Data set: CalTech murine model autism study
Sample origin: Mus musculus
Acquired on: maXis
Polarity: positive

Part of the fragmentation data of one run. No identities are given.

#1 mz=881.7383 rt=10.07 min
'133.1029' '15'
'149.1293' '25'
'159.1145' '17'
'175.1461' '15'
'184.0780' '11'
'189.1591' '16'
'227.1838' '11'
'385.2711' '14'
'387.9235' '11'
'395.3393' '11'
'411.3627' '28'
'412.3634' '10'
'423.3617' '100'
'424.3709' '17'
'441.3262' '11'
'441.3711' '67'
'442.3750' '13'
'881.7345' '18'

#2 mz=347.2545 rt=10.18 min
'113.9483' '8'
'127.0698' '7'
'149.1276' '7'
'158.9034' '9'
'173.1290' '7'
'176.9701' '11'
'177.0030' '6'
'181.0237' '8'
'183.0347' '4'
'187.1056' '6'
'215.1820' '8'
'248.2428' '5'
'282.8861' '4'
'288.0387' '6'
'297.2654' '4'
'320.9118' '5'
'345.2169' '9'
'347.2502' '100'

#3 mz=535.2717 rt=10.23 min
'142.0233' '7'
'404.1875' '2'
'418.2126' '3'
'419.2214' '2'
'433.2354' '3'
'447.2170' '7'
'448.2182' '4'
'448.2646' '2'
'449.2632' '3'
'461.2355' '4'
'462.2357' '2'
'463.2420' '2'
'463.2851' '2'
'476.2589' '11'
'477.2567' '3'
'507.2765' '2'
'521.2530' '1'
'535.2703' '100'

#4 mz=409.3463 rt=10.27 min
'87.0567' '13'
'95.0832' '16'
'100.0740' '11'
'123.1227' '13'
'147.1167' '22'
'149.1336' '12'
'175.1468' '21'
'177.1653' '12'
'199.1229' '11'
'203.1055' '19'
'203.1839' '19'
'205.1602' '15'
'217.1957' '17'
'244.2180' '13'
'251.1877' '11'
'361.3225' '14'
'407.2466' '13'
'409.3428' '100'

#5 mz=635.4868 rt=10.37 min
'142.0244' '2'
'158.0739' '2'
'187.1452' '2'
'216.0608' '13'
'217.0637' '2'
'218.9440' '3'
'305.1311' '3'
'321.2325' '4'
'337.2304' '15'
'506.3466' '3'
'538.5217' '2'
'556.3475' '2'
'589.6571' '3'
'631.8770' '2'
'632.4241' '6'
'632.5006' '2'
'633.4423' '6'
'635.4888' '100'

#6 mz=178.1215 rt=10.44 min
'119.0503' '32'
'135.9250' '9'
'178.1219' '100'

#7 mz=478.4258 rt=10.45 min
'137.0592' '100'
'138.0639' '6'
'221.1668' '4'
'417.3695' '78'
'418.3816' '11'
'419.3624' '5'
'419.3958' '4'

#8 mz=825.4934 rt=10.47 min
'111.1161' '8'
'137.0586' '12'
'149.1311' '10'
'161.0598' '9'
'184.0724' '24'
'191.1793' '27'
'192.1847' '16'
'217.1932' '13'
'235.0737' '8'
'309.0748' '30'
'323.0895' '40'
'339.2831' '8'
'341.1022' '100'
'342.1048' '16'
'401.1211' '14'
'425.3811' '20'
'565.5401' '13'
'648.6227' '9'

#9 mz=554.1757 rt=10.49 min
'145.0465' '9'
'203.1838' '12'
'223.0641' '49'
'225.0416' '43'
'226.0387' '9'
'267.0059' '10'
'281.0547' '12'
'285.0094' '24'
'297.0820' '12'
'299.0601' '41'
'355.0691' '35'
'356.0696' '20'
'371.1038' '100'
'372.1013' '27'
'373.0958' '13'
'389.3346' '13'
'411.3650' '15'
'412.3613' '9'

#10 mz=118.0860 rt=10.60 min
'76.9265' '10'
'118.0845' '100'

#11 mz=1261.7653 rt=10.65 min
'138.0539' '8'
'144.0648' '6'
'186.0780' '24'
'204.0861' '31'
'205.0918' '5'
'366.1378' '100'
'367.1413' '16'
'572.5246' '6'
'1261.7732' '9'

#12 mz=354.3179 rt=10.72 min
'95.0129' '10'
'125.1278' '12'
'131.9586' '13'
'143.1034' '11'
'149.0980' '13'
'167.1668' '11'
'184.0755' '11'
'189.1694' '17'
'257.2321' '13'
'260.9858' '13'
'301.0638' '14'
'313.3045' '28'
'317.3191' '13'
'331.2693' '21'
'331.3040' '45'
'332.3302' '12'
'336.2621' '11'
'354.3192' '100'

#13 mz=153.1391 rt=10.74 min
'148.1531' '14'
'153.1385' '100'

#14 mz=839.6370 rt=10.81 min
'409.3316' '4'
'410.3313' '6'
'431.3125' '100'
'432.3157' '27'
'839.6387' '12'

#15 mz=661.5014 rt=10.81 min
'337.2331' '100'
'338.2382' '24'
'347.2545' '33'
'348.2408' '6'
'414.3301' '4'
'661.4985' '83'

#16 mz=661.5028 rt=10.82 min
'254.1033' '4'
'261.2211' '3'
'279.2411' '3'
'298.2429' '3'
'337.2336' '65'
'338.2429' '9'
'347.2515' '6'
'348.2610' '6'
'350.3171' '3'
'406.3314' '3'
'661.5014' '100'

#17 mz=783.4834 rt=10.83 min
'163.0739' '14'
'163.1499' '12'
'177.1624' '13'
'184.0716' '100'
'187.0370' '13'
'191.1805' '48'
'192.1788' '16'
'203.1759' '17'
'205.0509' '17'
'217.1999' '13'
'303.1060' '12'
'323.0865' '21'
'341.0993' '38'
'342.1084' '21'
'359.1111' '50'
'425.3828' '95'
'426.3758' '46'
'781.5573' '15'

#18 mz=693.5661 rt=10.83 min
'129.0674' '3'
'149.1370' '3'
'173.1361' '2'
'184.0729' '3'
'193.1961' '3'
'221.1540' '3'
'282.2894' '3'
'284.0904' '3'
'301.2343' '3'
'301.2681' '3'
'305.1974' '3'
'323.2238' '3'
'357.2784' '6'
'375.2770' '3'
'551.5037' '4'
'676.5580' '4'
'691.5516' '3'
'693.5615' '100'

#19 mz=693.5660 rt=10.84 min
'117.0906' '3'
'177.1296' '5'
'281.2511' '4'
'282.2691' '4'
'299.2608' '4'
'305.2180' '5'
'314.2717' '5'
'323.2138' '3'
'339.2668' '3'
'355.2609' '3'
'357.2833' '5'
'374.2797' '3'
'527.1715' '3'
'552.5233' '4'
'563.2791' '4'
'690.5505' '4'
'691.4636' '3'
'693.5659' '100'

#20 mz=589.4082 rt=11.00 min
'117.0340' '6'
'145.0259' '7'
'161.0867' '4'
'177.0542' '100'
'178.0622' '8'
'206.0677' '7'
'244.2168' '4'
'572.4365' '4'
'589.4125' '72'

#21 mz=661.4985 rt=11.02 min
'266.0795' '6'
'282.2783' '5'
'285.7717' '5'
'303.1971' '8'
'312.2858' '10'
'313.2116' '5'
'321.2063' '19'
'337.2369' '6'
'363.2374' '6'
'437.7910' '6'
'506.4890' '10'
'522.4933' '23'
'524.5043' '60'
'525.5082' '9'
'632.4775' '5'
'659.4105' '6'
'659.4872' '9'
'661.4982' '100'

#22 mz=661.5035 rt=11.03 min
'81.0717' '6'
'111.1177' '7'
'155.0115' '6'
'274.1901' '7'
'279.2323' '7'
'321.2096' '13'
'327.2428' '6'
'337.2274' '7'
'368.2379' '8'
'431.2348' '7'
'522.4782' '24'
'523.4867' '19'
'524.5011' '100'
'525.4992' '11'
'646.3922' '8'
'658.3721' '7'
'659.4985' '8'
'661.5052' '59'

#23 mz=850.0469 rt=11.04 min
'148.0007' '17'
'256.9709' '7'
'280.2634' '7'
'281.2595' '9'
'313.6767' '6'
'431.9327' '6'
'484.2394' '7'
'520.2689' '12'
'542.2849' '6'
'563.9587' '12'
'568.4112' '6'
'683.6335' '6'
'684.6314' '12'
'705.4774' '7'
'808.0016' '100'
'809.0146' '15'
'846.6547' '8'
'850.0403' '13'

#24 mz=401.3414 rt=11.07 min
'81.0698' '16'
'119.0817' '12'
'153.1238' '13'
'155.0521' '14'
'179.0665' '17'
'179.1832' '12'
'193.1214' '12'
'211.1528' '14'
'223.1369' '13'
'243.1786' '13'
'247.2403' '12'
'303.2816' '12'
'306.2590' '13'
'343.3114' '16'
'384.3274' '14'
'390.2533' '12'
'399.2311' '16'
'401.3371' '100'

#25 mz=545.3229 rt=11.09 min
'79.0548' '13'
'116.0503' '12'
'119.0854' '17'
'137.0575' '33'
'138.0662' '16'
'140.1096' '14'
'181.1579' '12'
'185.0767' '12'
'213.0713' '14'
'247.1290' '12'
'250.1229' '12'
'298.1014' '12'
'417.3614' '17'
'502.3959' '14'
'542.5517' '12'
'543.2476' '13'
'543.4302' '30'
'545.3198' '100'

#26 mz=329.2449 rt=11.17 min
'101.0699' '9'
'113.0151' '9'
'125.0561' '7'
'135.9681' '8'
'138.0632' '9'
'186.0150' '9'
'197.0690' '8'
'233.8960' '8'
'245.8710' '10'
'257.0365' '7'
'282.2767' '15'
'295.1124' '11'
'297.1629' '7'
'310.3095' '8'
'311.2530' '10'
'327.1136' '8'
'327.3869' '8'
'329.2418' '100'

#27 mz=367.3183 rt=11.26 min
'140.0677' '6'
'151.0328' '5'
'166.1690' '6'
'182.9973' '7'
'198.0560' '6'
'208.0594' '6'
'209.0787' '4'
'223.2095' '4'
'273.7855' '6'
'277.1540' '5'
'307.2451' '4'
'309.7021' '8'
'329.1619' '7'
'341.2368' '5'
'350.3092' '5'
'365.1136' '5'
'365.1538' '9'
'367.3200' '100'

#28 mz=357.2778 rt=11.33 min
'91.0529' '12'
'95.0847' '23'
'107.0845' '14'
'109.1015' '12'
'119.0849' '14'
'133.0978' '18'
'141.0739' '12'
'145.1014' '11'
'159.1190' '15'
'171.1145' '19'
'173.9677' '13'
'175.1494' '25'
'187.1468' '12'
'189.1260' '14'
'235.1638' '15'
'311.2364' '13'
'332.9340' '11'
'357.2818' '100'

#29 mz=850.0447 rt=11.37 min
'182.1003' '6'
'183.0543' '5'
'184.0732' '9'
'211.1445' '5'
'245.9384' '10'
'267.0175' '5'
'523.3217' '6'
'563.9745' '5'
'583.9719' '7'
'675.8656' '7'
'675.9737' '8'
'696.0047' '5'
'807.9301' '6'
'808.0042' '100'
'809.0040' '17'
'846.5344' '8'
'847.4440' '8'
'850.0441' '41'

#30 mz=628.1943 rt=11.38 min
'223.0626' '56'
'225.0419' '49'
'226.0419' '9'
'267.0023' '10'
'281.0531' '15'
'283.0321' '9'
'285.0054' '26'
'286.0058' '13'
'297.0784' '11'
'299.0593' '56'
'300.0691' '17'
'355.0700' '49'
'356.0659' '25'
'357.0649' '16'
'371.1005' '100'
'372.0988' '38'
'373.0963' '14'
'445.1177' '26'

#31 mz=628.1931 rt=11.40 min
'167.0519' '8'
'223.0656' '18'
'225.0428' '23'
'281.0474' '10'
'285.0094' '17'
'297.0805' '11'
'299.0635' '35'
'300.0615' '16'
'355.0688' '56'
'356.0670' '14'
'357.0673' '9'
'359.0280' '8'
'371.1009' '100'
'372.0956' '30'
'373.0963' '16'
'445.1216' '19'
'446.1172' '12'
'626.4493' '8'

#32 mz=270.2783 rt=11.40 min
'147.1190' '10'
'197.0776' '6'
'254.2395' '5'
'270.2766' '100'

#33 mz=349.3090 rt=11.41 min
'88.1127' '5'
'89.0609' '6'
'111.0438' '5'
'125.1275' '7'
'143.1029' '4'
'147.1139' '5'
'151.1107' '20'
'167.1101' '4'
'179.1426' '7'
'209.0077' '6'
'240.2693' '7'
'248.1059' '3'
'257.1037' '6'
'288.8829' '4'
'320.1650' '7'
'347.1779' '7'
'347.2659' '5'
'349.3097' '100'

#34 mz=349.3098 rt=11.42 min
'85.1015' '13'
'97.0648' '8'
'111.0418' '7'
'124.0454' '8'
'139.0189' '13'
'149.1340' '8'
'151.1141' '7'
'165.1606' '7'
'179.1466' '16'
'240.2337' '7'
'250.0634' '7'
'286.0515' '8'
'311.2765' '6'
'325.1434' '8'
'347.1832' '6'
'347.3431' '10'
'349.3109' '100'

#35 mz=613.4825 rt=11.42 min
'95.0874' '18'
'109.0994' '13'
'117.0692' '9'
'155.0817' '13'
'184.0733' '9'
'323.1428' '10'
'334.2517' '10'
'335.2541' '28'
'338.1656' '10'
'355.2613' '9'
'373.1087' '13'
'535.0217' '9'
'594.3892' '16'
'610.3471' '15'
'611.3774' '16'
'611.4824' '15'
'611.8951' '13'
'613.4829' '100'

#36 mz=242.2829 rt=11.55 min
'154.9769' '5'
'171.0114' '14'
'216.1796' '6'
'240.2318' '11'
'242.2865' '100'

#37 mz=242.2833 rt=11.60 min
'95.0754' '7'
'242.2839' '100'

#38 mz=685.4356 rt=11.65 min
'161.1291' '2'
'195.0924' '1'
'295.2219' '2'
'357.2827' '2'
'358.2785' '2'
'375.2934' '2'
'413.2636' '2'
'424.9649' '1'
'440.2039' '3'
'441.2159' '2'
'496.2497' '1'
'552.3927' '1'
'553.3339' '2'
'664.4611' '2'
'665.4700' '2'
'665.5377' '2'
'683.4841' '2'
'685.4355' '100'

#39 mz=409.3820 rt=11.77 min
'95.0845' '22'
'109.1016' '29'
'119.0802' '7'
'121.0997' '9'
'123.1183' '13'
'137.1350' '8'
'149.1307' '21'
'163.1458' '7'
'191.1793' '13'
'219.2115' '36'
'229.1971' '7'
'231.2099' '11'
'271.2452' '8'
'297.2657' '7'
'313.2859' '8'
'351.1715' '7'
'407.3678' '8'
'409.3859' '100'

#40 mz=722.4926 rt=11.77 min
'327.0785' '7'
'383.1404' '18'
'384.1428' '4'
'439.2012' '23'
'440.2059' '7'
'495.2658' '39'
'496.2692' '13'
'551.3273' '29'
'552.3319' '6'
'607.3905' '33'
'608.3939' '16'
'663.4523' '75'
'664.4557' '27'
'665.4600' '4'
'685.4366' '100'
'686.4395' '33'
'719.5830' '17'
'720.5864' '12'

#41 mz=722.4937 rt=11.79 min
'184.0702' '5'
'251.0470' '7'
'327.0824' '5'
'383.1405' '15'
'384.1425' '4'
'439.2029' '20'
'495.2654' '31'
'496.2676' '7'
'551.3267' '24'
'552.3282' '8'
'607.3907' '28'
'608.3936' '11'
'663.4543' '58'
'664.4565' '21'
'685.4344' '100'
'686.4401' '31'
'719.5826' '16'
'720.5863' '10'

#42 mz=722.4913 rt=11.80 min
'184.0718' '8'
'327.0793' '7'
'383.1424' '10'
'439.2020' '25'
'440.2062' '6'
'495.2648' '45'
'496.2706' '9'
'551.3267' '39'
'552.3336' '9'
'607.3915' '27'
'608.3976' '11'
'663.4523' '64'
'664.4559' '22'
'665.4667' '7'
'685.4346' '100'
'686.4341' '22'
'719.5803' '17'
'720.5757' '6'

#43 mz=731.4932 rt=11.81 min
'87.0415' '7'
'184.0703' '25'
'264.2691' '11'
'265.2543' '7'
'270.2799' '6'
'282.2808' '41'
'300.2874' '15'
'318.3005' '7'
'536.5002' '13'
'537.5081' '6'
'554.5161' '52'
'555.5190' '13'
'572.5247' '100'
'573.5238' '22'
'686.4354' '35'
'687.4402' '84'
'688.4439' '9'
'731.4889' '14'

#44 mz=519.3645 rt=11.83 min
'147.1143' '6'
'167.0296' '100'
'224.1395' '7'
'235.0520' '34'
'291.1120' '31'
'292.1149' '6'
'347.1753' '58'
'348.1773' '17'
'375.3215' '17'
'403.2354' '30'
'459.3005' '42'
'460.3092' '25'
'481.2262' '6'
'481.2770' '33'
'482.2840' '6'
'517.3423' '10'
'517.3906' '9'
'519.3716' '51'

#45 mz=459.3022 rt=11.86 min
'111.1180' '12'
'139.0732' '7'
'145.1054' '12'
'147.1147' '8'
'167.0705' '10'
'235.0516' '45'
'236.0553' '11'
'262.1235' '19'
'291.1153' '92'
'292.1195' '11'
'335.3308' '8'
'347.1746' '100'
'348.1831' '21'
'403.2364' '74'
'404.2451' '11'
'405.2483' '8'
'445.3691' '10'
'459.3048' '82'

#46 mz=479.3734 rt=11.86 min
'89.0602' '77'
'96.0877' '41'
'123.1161' '63'
'151.0732' '54'
'153.0517' '53'
'183.0441' '90'
'214.7823' '43'
'235.1744' '49'
'279.1915' '49'
'347.1781' '71'
'348.1819' '56'
'381.3407' '51'
'404.2427' '52'
'419.3497' '84'
'459.3062' '57'
'460.3089' '61'
'477.3326' '100'
'477.4171' '55'

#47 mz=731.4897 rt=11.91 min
'184.0704' '27'
'234.1136' '5'
'282.2797' '7'
'313.2768' '8'
'439.2239' '5'
'495.2670' '6'
'572.5248' '8'
'608.4018' '6'
'663.4553' '8'
'664.4269' '6'
'685.4390' '8'
'686.4378' '65'
'687.3702' '5'
'687.4418' '100'
'688.4424' '33'
'689.4523' '5'
'728.5803' '5'
'731.4946' '44'

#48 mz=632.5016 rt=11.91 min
'87.0428' '4'
'145.0281' '4'
'202.1223' '13'
'211.1964' '3'
'237.1113' '4'
'267.2285' '3'
'338.1712' '5'
'348.2551' '6'
'349.1770' '5'
'350.1760' '3'
'366.2076' '7'
'495.4418' '27'
'572.4379' '3'
'589.4573' '3'
'616.4830' '16'
'617.4774' '12'
'629.4399' '5'
'632.5023' '100'

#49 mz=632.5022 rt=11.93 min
'151.0739' '4'
'177.0568' '5'
'202.1208' '11'
'205.1201' '4'
'306.1518' '4'
'309.1432' '5'
'338.1716' '12'
'339.1817' '4'
'353.1945' '4'
'366.2043' '9'
'367.2100' '5'
'495.4368' '17'
'496.4433' '8'
'614.4705' '4'
'616.4722' '21'
'617.4761' '8'
'618.4678' '4'
'632.5045' '100'

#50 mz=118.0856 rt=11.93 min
'90.0908' '9'
'118.0870' '100'

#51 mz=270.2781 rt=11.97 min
'80.0601' '7'
'83.0808' '7'
'85.1011' '9'
'93.0726' '13'
'116.9686' '9'
'187.0246' '7'
'189.0121' '8'
'189.9994' '14'
'207.0168' '8'
'209.2249' '10'
'211.1876' '5'
'215.1390' '8'
'219.0257' '8'
'224.1343' '6'
'228.0555' '12'
'268.2584' '6'
'270.2803' '100'

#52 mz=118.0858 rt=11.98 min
'94.9396' '6'
'118.0865' '100'

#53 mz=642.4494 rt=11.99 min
'201.1085' '10'
'216.1394' '13'
'304.1342' '9'
'347.2555' '14'
'348.1603' '9'
'349.1675' '22'
'350.1721' '9'
'364.1859' '14'
'404.2192' '26'
'472.2802' '36'
'473.2883' '10'
'609.4109' '10'
'624.4391' '71'
'625.4432' '27'
'626.4244' '13'
'627.4316' '8'
'640.4008' '10'
'642.4526' '100'

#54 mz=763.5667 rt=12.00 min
'101.0697' '39'
'124.9995' '6'
'184.0723' '100'
'185.0758' '6'
'313.2712' '4'
'314.2796' '5'
'760.5808' '22'
'761.6037' '8'
'763.5686' '64'

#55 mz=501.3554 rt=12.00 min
'126.0645' '5'
'128.0452' '6'
'145.0664' '5'
'158.0522' '5'
'160.1186' '6'
'202.1209' '5'
'203.1297' '5'
'227.1179' '6'
'375.2916' '13'
'376.2787' '4'
'455.9626' '5'
'456.3558' '5'
'457.2834' '6'
'459.3429' '6'
'461.8811' '5'
'483.3433' '5'
'498.4009' '9'
'501.3503' '100'

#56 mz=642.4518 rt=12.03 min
'321.2397' '34'
'325.2733' '22'
'326.2701' '10'
'347.2543' '100'
'348.2547' '12'
'349.1656' '24'
'350.1725' '9'
'364.1899' '18'
'390.2025' '10'
'404.2242' '32'
'472.2896' '36'
'473.2907' '18'
'609.4229' '14'
'624.4407' '45'
'625.4484' '25'
'626.4435' '11'
'640.4122' '15'
'642.4518' '52'

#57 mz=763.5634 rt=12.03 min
'101.0705' '51'
'101.0948' '4'
'184.0727' '100'
'185.0750' '10'
'313.2726' '6'
'759.5560' '6'
'760.5781' '31'
'761.5937' '10'
'763.5679' '81'

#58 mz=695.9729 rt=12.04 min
'81.0305' '23'
'87.0428' '66'
'115.0775' '12'
'233.1766' '14'
'313.2773' '14'
'323.2287' '14'
'415.2231' '12'
'552.5322' '97'
'553.5421' '19'
'554.5231' '13'
'591.3826' '17'
'634.4415' '15'
'663.4833' '14'
'693.4506' '18'
'693.5483' '33'
'693.6201' '47'
'693.9940' '17'
'695.9719' '100'

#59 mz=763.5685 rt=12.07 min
'101.0705' '47'
'184.0727' '100'
'185.0728' '5'
'760.5070' '6'
'760.5800' '15'
'761.5948' '11'
'763.5723' '51'

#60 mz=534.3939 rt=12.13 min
'151.1060' '14'
'237.1640' '20'
'282.2796' '15'
'294.1124' '41'
'308.1290' '44'
'364.1845' '17'
'392.2213' '14'
'395.3517' '29'
'436.2778' '15'
'448.2848' '17'
'453.3905' '15'
'462.3063' '16'
'476.3270' '22'
'516.3494' '15'
'531.3732' '20'
'532.3128' '17'
'532.3744' '15'
'534.3903' '100'

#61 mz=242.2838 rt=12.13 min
'179.1784' '13'
'183.1478' '6'
'200.1928' '4'
'242.2813' '100'

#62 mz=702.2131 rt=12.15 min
'167.0547' '19'
'223.0616' '87'
'225.0426' '28'
'285.0098' '37'
'297.0774' '29'
'299.0614' '100'
'300.0607' '22'
'355.0691' '99'
'356.0715' '21'
'357.0678' '20'
'359.0281' '29'
'371.0985' '89'
'372.1029' '42'
'373.0998' '21'
'429.0874' '46'
'445.1233' '37'
'447.1173' '23'
'559.4702' '25'

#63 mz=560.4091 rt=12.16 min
'292.1179' '4'
'293.1048' '6'
'294.1152' '15'
'294.2709' '4'
'308.1276' '15'
'322.1432' '8'
'350.1754' '5'
'378.2018' '8'
'392.2256' '7'
'436.2836' '4'
'446.2637' '6'
'448.2807' '4'
'460.2865' '4'
'474.3095' '4'
'502.3300' '5'
'544.3707' '8'
'545.3881' '4'
'560.4103' '100'

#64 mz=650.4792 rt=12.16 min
'97.1026' '7'
'119.0826' '6'
'121.1017' '6'
'268.2672' '7'
'269.2671' '8'
'280.2636' '20'
'348.1578' '8'
'509.4583' '100'
'509.5756' '6'
'510.4619' '44'
'511.4524' '11'
'618.6194' '7'
'636.5848' '9'
'647.4236' '10'
'647.4760' '13'
'648.4243' '26'
'648.4938' '8'
'650.4772' '33'

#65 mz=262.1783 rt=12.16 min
'146.0735' '10'
'151.0917' '5'
'161.0991' '8'
'164.9948' '8'
'185.1179' '9'
'189.0832' '5'
'206.1177' '9'
'237.8948' '6'
'255.9122' '15'
'262.1761' '100'

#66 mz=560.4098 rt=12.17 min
'174.0925' '7'
'278.1194' '6'
'280.1287' '6'
'293.1063' '4'
'294.1114' '11'
'294.2787' '5'
'295.1158' '12'
'308.1265' '17'
'309.1352' '5'
'322.1469' '11'
'350.1768' '6'
'378.2053' '6'
'392.2184' '10'
'393.2244' '8'
'448.2877' '5'
'516.3486' '10'
'557.4479' '4'
'560.4083' '100'

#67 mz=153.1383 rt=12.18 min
'96.0795' '6'
'153.1381' '100'

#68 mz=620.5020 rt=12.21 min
'174.0919' '5'
'188.1060' '5'
'202.1244' '18'
'218.1496' '4'
'265.1089' '5'
'296.1290' '6'
'343.2631' '4'
'576.4376' '7'
'577.4421' '4'
'591.4918' '4'
'604.4731' '48'
'605.4765' '28'
'617.4832' '7'
'617.5284' '6'
'618.4100' '4'
'618.4668' '8'
'618.4990' '7'
'620.5026' '100'

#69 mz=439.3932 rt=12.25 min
'95.0841' '18'
'107.0820' '17'
'121.1013' '24'
'123.1156' '19'
'147.1161' '22'
'150.1338' '17'
'163.1494' '29'
'165.1641' '19'
'173.1324' '24'
'201.1657' '18'
'217.1947' '22'
'219.2095' '31'
'231.2245' '18'
'337.2929' '20'
'421.3873' '24'
'422.3873' '18'
'437.3325' '32'
'439.3955' '100'

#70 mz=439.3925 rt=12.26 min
'81.0696' '36'
'95.0835' '44'
'109.0982' '18'
'119.0856' '22'
'121.0987' '18'
'123.1167' '31'
'147.1148' '23'
'163.1469' '18'
'175.1533' '30'
'203.1795' '43'
'217.2002' '19'
'219.2110' '21'
'233.2259' '31'
'299.2614' '30'
'381.3491' '20'
'421.3929' '43'
'437.3235' '46'
'439.3892' '100'

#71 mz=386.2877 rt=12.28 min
'106.0638' '100'
'109.0971' '5'
'121.1012' '5'
'123.1233' '5'
'158.0098' '5'
'178.0876' '5'
'179.1028' '4'
'181.0832' '5'
'184.0915' '4'
'186.0541' '6'
'209.0743' '4'
'255.2147' '5'
'331.0842' '5'
'338.3343' '6'
'353.2490' '4'
'357.6935' '6'
'384.2737' '12'

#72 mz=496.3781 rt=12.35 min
'172.0738' '10'
'173.0824' '5'
'188.1046' '4'
'201.1154' '39'
'202.1177' '7'
'216.1376' '100'
'217.1404' '16'
'493.3176' '4'
'496.3775' '8'

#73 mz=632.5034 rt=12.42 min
'151.0742' '5'
'202.1221' '10'
'310.1430' '4'
'320.1688' '3'
'322.1541' '3'
'324.1618' '3'
'338.1744' '8'
'349.1761' '5'
'350.1794' '5'
'353.2035' '4'
'366.2048' '7'
'367.2139' '2'
'594.5566' '2'
'612.5734' '3'
'616.4745' '8'
'617.4677' '2'
'629.4379' '2'
'632.5010' '100'

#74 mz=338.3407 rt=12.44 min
'109.1014' '8'
'111.1199' '13'
'135.1142' '9'
'142.1197' '8'
'151.0385' '9'
'152.9945' '10'
'159.9625' '10'
'179.1096' '10'
'203.0213' '7'
'231.0085' '7'
'254.2807' '7'
'257.1209' '9'
'264.1630' '8'
'268.2608' '9'
'296.2033' '8'
'321.3163' '15'
'324.7227' '8'
'338.3374' '100'
